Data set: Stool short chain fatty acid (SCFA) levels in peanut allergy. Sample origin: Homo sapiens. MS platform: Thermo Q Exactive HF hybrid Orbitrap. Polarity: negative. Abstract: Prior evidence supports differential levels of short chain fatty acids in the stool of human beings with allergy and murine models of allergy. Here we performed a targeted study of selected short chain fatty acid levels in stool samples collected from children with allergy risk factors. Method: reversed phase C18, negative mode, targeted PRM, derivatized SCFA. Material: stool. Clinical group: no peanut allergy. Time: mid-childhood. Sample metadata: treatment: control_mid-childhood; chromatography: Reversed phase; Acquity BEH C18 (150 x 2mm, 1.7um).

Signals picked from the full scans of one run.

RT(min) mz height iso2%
5.72 277.0024 3.0e4 -
5.72 448.0714 2.8e4 -
5.72 316.8877 2.1e4 -
5.72 250.9649 1.9e4 -
5.72 181.0804 1.5e4 -
5.72 255.0114 1.3e4 -
5.73 431.1271 3.0e4 -
5.73 300.9969 2.8e4 -
5.73 291.9560 2.0e4 -
5.73 197.8118 2.0e4 -
5.73 196.3433 1.8e4 -
5.73 181.0158 1.4e4 -
5.73 241.0661 1.2e4 -
5.73 433.1335 3.1e4 -
5.73 407.9911 1.8e4 -
5.73 391.9814 1.6e4 -
5.73 447.9100 1.4e4 -
5.73 328.9513 1.3e4 -
5.74 174.9975 2.6e4 -
5.74 430.1146 2.2e4 -
5.74 281.1087 2.0e4 -
5.74 333.9671 1.6e4 -
5.74 317.9517 2.6e4 -
5.74 471.9570 2.5e4 -
5.74 343.0070 2.1e4 -
5.74 295.9825 1.7e4 -
5.74 340.0033 1.6e4 -
5.74 150.9820 1.5e4 -
5.74 282.0734 1.4e4 -
5.74 154.8977 1.1e4 -
5.75 297.0010 2.7e4 -
5.75 295.0531 2.6e4 -
5.75 273.0925 2.2e4 -
5.75 277.0945 2.1e4 -
5.75 292.0248 2.0e4 -
5.75 304.1434 1.6e4 -
5.75 150.0188 1.6e4 -
5.75 305.9179 1.8e4 -
5.75 232.9891 1.7e4 -
5.75 180.9292 1.7e4 -
